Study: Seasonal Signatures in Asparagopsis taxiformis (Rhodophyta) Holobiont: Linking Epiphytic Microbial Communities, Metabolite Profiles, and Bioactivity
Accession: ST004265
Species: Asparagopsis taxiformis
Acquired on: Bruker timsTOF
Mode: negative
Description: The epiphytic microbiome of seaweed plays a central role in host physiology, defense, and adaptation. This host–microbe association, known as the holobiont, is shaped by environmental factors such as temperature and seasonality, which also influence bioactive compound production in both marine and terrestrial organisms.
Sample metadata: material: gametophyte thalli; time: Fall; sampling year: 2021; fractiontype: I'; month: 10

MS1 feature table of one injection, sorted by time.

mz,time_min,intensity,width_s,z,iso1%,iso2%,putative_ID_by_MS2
272.9725,0.42,2.1e4,8,-,-,-,
175.0249,0.45,1.6e4,12,-,-,-,
193.0719,0.45,8.4e3,12,-,-,-,
126.9051,0.48,2.9e6,9,-,-,-,
253.0932,0.48,2.4e6,12,1,10,2,
141.0170,0.48,8.8e5,11,-,-,-,
124.9915,0.48,8.6e5,12,1,2,5,
289.0700,0.48,6.7e5,11,1,10,33,
116.9726,0.48,3.3e5,9,1,2,35,
347.0285,0.48,3.3e5,9,1,11,65,
333.0194,0.48,3.1e5,11,1,10,99,
392.9758,0.48,2.5e5,9,1,10,25,
390.9781,0.48,1.9e5,9,1,9,-,
138.8753,0.48,1.9e5,9,-,-,-,
313.1144,0.48,1.7e5,12,1,13,-,C11H21O10-
136.8776,0.48,1.4e5,9,-,-,-,
198.9758,0.48,1.4e5,7,1,5,33,
280.9791,0.48,9.3e4,7,1,8,32,
182.9502,0.48,8.6e4,11,-,-,-,
182.8251,0.48,7.4e4,9,-,-,-,
174.9313,0.48,6.5e4,7,-,-,-,
362.9821,0.48,5.4e4,7,-,-,-,
436.9256,0.48,5.4e4,9,1,10,52,
256.9346,0.48,5.3e4,5,-,-,-,
601.1292,0.48,5.1e4,7,1,20,68,
647.0770,0.48,4.5e4,7,1,19,28,
176.9284,0.48,4.4e4,7,-,-,-,
220.8786,0.48,4.2e4,7,-,-,-,
180.8272,0.48,3.9e4,9,-,-,-,
429.0314,0.48,3.8e4,7,1,13,67,
351.0230,0.48,3.6e4,7,1,12,-,
184.8231,0.48,3.6e4,11,-,-,-,
218.8808,0.48,3.4e4,7,-,-,-,
645.0792,0.48,3.4e4,7,1,19,-,
338.9377,0.48,3.2e4,5,-,-,-,
258.9317,0.48,3.1e4,5,-,-,-,
228.8977,0.48,3.1e4,11,-,-,-,
184.9472,0.48,3.1e4,9,-,-,-,
264.9535,0.48,2.9e4,7,-,-,-,
226.8997,0.48,2.9e4,11,-,-,-,
434.9273,0.48,2.8e4,9,-,-,-,
232.8900,0.48,2.6e4,5,-,-,-,
404.9872,0.48,2.4e4,7,-,-,-,
406.9843,0.48,2.4e4,9,-,-,-,
278.8373,0.48,2.4e4,5,-,-,-,
234.8871,0.48,2.4e4,5,-,-,-,
340.9347,0.48,2.4e4,5,-,-,-,
450.9346,0.48,2.3e4,9,-,-,-,
302.8816,0.48,2.1e4,7,-,-,-,
230.8113,0.48,2.0e4,7,-,-,-,
300.8840,0.48,1.9e4,7,-,-,-,
228.8135,0.48,1.9e4,7,-,-,-,
194.8364,0.48,1.9e4,7,-,-,-,
364.9791,0.48,1.7e4,7,-,-,-,
316.8902,0.48,1.7e4,5,-,-,-,
360.8403,0.48,1.7e4,5,-,-,-,
314.8932,0.48,1.7e4,5,-,-,-,
324.9281,0.48,1.6e4,7,-,-,-,
276.8395,0.48,1.5e4,5,-,-,-,
384.8844,0.48,1.5e4,5,-,-,-,
168.0337,0.48,1.5e4,12,-,-,-,
322.9123,0.48,1.4e4,5,-,-,-,
161.0457,0.48,1.4e4,13,-,-,-,
420.9409,0.48,1.4e4,5,-,-,-,
277.0064,0.48,1.4e4,11,-,-,-,
526.9882,0.48,1.4e4,5,-,-,-,
179.0563,0.48,1.3e4,13,-,-,-,
448.9372,0.48,1.3e4,9,-,-,-,
240.7838,0.48,1.2e4,7,-,-,-,
174.9782,0.48,1.2e4,5,-,-,-,
266.9506,0.48,1.2e4,7,-,-,-,
691.0268,0.48,1.1e4,7,-,-,-,
222.8761,0.48,1.1e4,7,-,-,-,
382.8864,0.48,1.1e4,5,-,-,-,
452.9317,0.48,1.1e4,9,-,-,-,
336.7961,0.48,1.1e4,5,-,-,-,
406.9305,0.48,9.9e3,7,-,-,-,
344.8152,0.48,9.8e3,7,-,-,-,
422.9376,0.48,9.2e3,5,-,-,-,
608.9917,0.48,9.1e3,5,-,-,-,
324.9097,0.48,9.1e3,7,-,-,-,
404.9154,0.48,8.9e3,5,-,-,-,
242.7815,0.48,8.7e3,9,-,-,-,
284.8584,0.48,8.5e3,9,-,-,-,
408.9813,0.48,8.3e3,7,-,-,-,
184.9601,0.48,8.2e3,7,-,-,-,
508.8928,0.48,8.1e3,7,-,-,-,
119.9471,0.48,8.0e3,9,-,-,-,
298.7426,0.48,7.8e3,7,-,-,-,
446.9825,0.48,7.5e3,7,-,-,-,
236.8841,0.48,7.4e3,7,-,-,-,
178.9255,0.48,7.4e3,5,-,-,-,
368.8591,0.48,7.2e3,7,-,-,-,
494.8846,0.48,6.6e3,7,-,-,-,
689.0291,0.48,6.3e3,7,-,-,-,
128.0354,0.48,6.2e3,7,-,-,-,
113.0241,0.48,6.1e3,12,-,-,-,
693.0249,0.48,6.1e3,7,-,-,-,
238.7860,0.48,6.0e3,7,-,-,-,
486.9900,0.48,6.0e3,7,-,-,-,
462.9453,0.48,6.0e3,7,-,-,-,
511.0342,0.48,5.9e3,7,-,-,-,
510.8910,0.48,5.9e3,7,-,-,-,
300.7398,0.48,5.8e3,7,-,-,-,
488.9869,0.48,5.8e3,7,-,-,-,
225.9930,0.48,5.8e3,7,-,-,-,
304.8793,0.48,5.8e3,7,-,-,-,
165.8947,0.48,5.5e3,7,-,-,-,
260.9291,0.48,5.5e3,7,-,-,-,
496.8825,0.48,5.2e3,7,-,-,-,
110.9759,0.48,5.1e3,7,-,-,-,
486.9209,0.48,4.9e3,9,-,-,-,
661.0849,0.48,4.7e3,7,-,-,-,
506.8955,0.48,4.1e3,7,-,-,-,
152.9395,0.48,4.1e3,10,-,-,-,
288.8539,0.48,3.9e3,7,-,-,-,
152.0024,0.48,3.7e3,11,-,-,-,
104.9541,0.48,3.6e3,9,-,-,-,
223.0203,0.51,2.5e5,7,1,9,1,
371.0729,0.51,2.0e5,7,1,13,32,
507.1935,0.51,1.6e5,9,1,21,5,C18H35O16-
381.0055,0.51,1.5e5,7,1,10,-,
305.0235,0.51,1.3e5,7,1,10,-,
162.9201,0.51,1.3e5,7,-,-,-,
160.9221,0.51,1.2e5,7,-,-,-,
216.8330,0.51,8.8e4,7,-,-,-,
387.0265,0.51,6.8e4,7,1,12,-,
206.9947,0.51,6.3e4,7,1,6,23,
121.0296,0.51,4.8e4,7,-,-,-,
214.8352,0.51,4.4e4,9,-,-,-,
395.1173,0.51,4.2e4,7,1,15,-,
208.9083,0.51,3.9e4,7,-,-,-,
415.0230,0.51,3.7e4,7,-,-,-,
242.9252,0.51,3.6e4,7,-,-,-,
565.1522,0.51,3.6e4,9,1,21,38,
244.9231,0.51,3.4e4,7,-,-,-,
453.0760,0.51,3.2e4,7,1,14,33,
417.0207,0.51,3.2e4,7,-,-,-,
184.8638,0.51,2.9e4,7,-,-,-,
589.1968,0.51,2.7e4,9,1,26,-,
469.0297,0.51,2.7e4,7,-,-,-,
288.9981,0.51,2.7e4,7,-,-,-,
106.9809,0.51,2.5e4,11,-,-,-,
444.9852,0.51,2.1e4,7,-,-,-,
499.1026,0.51,2.1e4,10,-,-,-,
475.0578,0.51,1.7e4,9,-,-,-,
299.0989,0.51,1.7e4,12,1,13,-,
152.0387,0.51,1.7e4,7,-,-,-,
474.9796,0.51,1.6e4,7,-,-,-,
166.0181,0.51,1.6e4,11,-,-,-,
243.0991,0.51,1.6e4,9,-,-,-,
551.0332,0.51,1.5e4,7,-,-,-,
543.1704,0.51,1.5e4,7,1,22,37,
671.1996,0.51,1.5e4,7,1,24,-,
203.0329,0.51,1.5e4,6,-,-,-,
326.9264,0.51,1.5e4,7,-,-,-,
477.1205,0.51,1.5e4,7,-,-,-,
581.1056,0.51,1.3e4,9,-,-,-,
428.9625,0.51,1.3e4,9,-,-,-,
647.1548,0.51,1.3e4,9,-,-,-,
172.8832,0.51,1.3e4,6,-,-,-,
453.0077,0.51,1.2e4,9,-,-,-,
379.0915,0.51,1.2e4,11,-,-,-,
625.1737,0.51,1.2e4,7,-,-,-,
124.0074,0.51,1.2e4,11,-,-,-,
472.9815,0.51,1.2e4,7,-,-,-,
138.0231,0.51,1.2e4,9,-,-,-,
557.0612,0.51,1.1e4,9,-,-,-,
451.0133,0.51,9.7e3,9,-,-,-,
102.9569,0.51,9.7e3,9,-,-,-,
611.1006,0.51,9.2e3,7,-,-,-,
291.0077,0.51,8.9e3,9,-,-,-,
609.1030,0.51,8.7e3,7,-,-,-,
408.9292,0.51,8.4e3,7,-,-,-,
199.0228,0.51,7.4e3,7,-,-,-,
178.9884,0.51,7.3e3,7,-,-,-,
535.0109,0.51,7.2e3,7,-,-,-,
348.9544,0.51,7.1e3,7,-,-,-,
477.0557,0.51,6.9e3,10,-,-,-,
605.1253,0.51,6.6e3,7,-,-,-,
310.9013,0.51,6.4e3,7,-,-,-,
373.0099,0.51,6.3e3,9,-,-,-,
180.0336,0.51,6.3e3,7,-,-,-,
266.9628,0.51,5.9e3,9,-,-,-,
589.1195,0.51,5.8e3,7,-,-,-,
103.0037,0.51,5.7e3,9,-,-,-,
437.0503,0.51,5.6e3,7,-,-,-,
510.9663,0.51,5.6e3,9,-,-,-,
533.0171,0.51,5.6e3,9,-,-,-,
663.1088,0.51,5.6e3,6,-,-,-,
357.0574,0.51,5.6e3,7,-,-,-,
308.9028,0.51,5.5e3,7,-,-,-,
753.2024,0.51,5.5e3,6,-,-,-,
185.0076,0.51,5.5e3,7,-,-,-,
499.0236,0.51,5.2e3,7,-,-,-,
210.0438,0.51,5.1e3,11,-,-,-,
430.9615,0.51,5.0e3,9,-,-,-,
301.0575,0.51,4.8e3,7,-,-,-,
497.0074,0.51,4.6e3,7,-,-,-,
705.0380,0.51,4.6e3,9,-,-,-,
